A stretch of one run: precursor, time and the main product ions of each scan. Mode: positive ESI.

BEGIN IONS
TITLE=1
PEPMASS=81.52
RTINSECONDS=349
79.0184 100
79.0549 71
79.9197 6
END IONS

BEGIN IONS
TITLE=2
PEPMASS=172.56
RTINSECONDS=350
90.9038 6
129.0278 11
131.9298 15
138.0332 93
147.0384 100
149.9402 18
156.0437 9
END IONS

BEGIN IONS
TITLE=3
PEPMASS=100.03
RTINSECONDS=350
76.9989 32
82.0737 14
83.0861 100
86.0041 58
88.0047 55
89.0025 34
95.0093 5
97.0099 15
98.0075 14
END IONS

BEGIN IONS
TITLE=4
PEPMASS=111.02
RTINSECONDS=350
79.0188 6
83.0495 6
87.0047 8
88.0047 100
91.0546 7
93.0702 16
97.0100 33
105.0339 10
END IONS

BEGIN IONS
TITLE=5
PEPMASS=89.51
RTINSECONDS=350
75.4966 4
77.9994 24
87.0046 100
END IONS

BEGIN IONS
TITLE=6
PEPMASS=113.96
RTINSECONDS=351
79.0546 14
90.9482 100
91.0016 16
91.0577 11
96.0811 10
108.9587 10
113.9639 39
END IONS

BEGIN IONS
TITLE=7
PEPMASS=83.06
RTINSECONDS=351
80.0350 6
81.0334 5
83.0609 100
END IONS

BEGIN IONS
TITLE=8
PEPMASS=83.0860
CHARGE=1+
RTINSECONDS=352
80.0353 7
83.0861 100
END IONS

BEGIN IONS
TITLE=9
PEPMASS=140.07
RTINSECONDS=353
80.9457 5
98.9559 1
111.9686 5
114.0892 4
116.9660 15
129.0280 1
138.0331 10
140.0682 100
END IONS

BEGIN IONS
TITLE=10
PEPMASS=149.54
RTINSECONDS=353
80.9457 21
93.0705 8
95.0493 5
105.9632 54
116.9666 37
121.0286 100
121.1017 9
122.0319 10
126.9721 11
131.0494 10
138.0329 13
139.9816 14
140.9510 13
147.0381 25
END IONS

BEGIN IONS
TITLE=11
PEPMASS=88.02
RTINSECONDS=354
86.0031 24
86.0070 100
88.0222 91
END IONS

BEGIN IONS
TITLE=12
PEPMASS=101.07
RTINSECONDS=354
83.0497 100
89.0025 10
101.0714 18
END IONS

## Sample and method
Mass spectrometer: Q Exactive
Method: Q Exactive
Run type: standard
Dose: 1 nM
Material: mixture of 137 standard compounds
Study: 137 Standarts QE No Background
Accession: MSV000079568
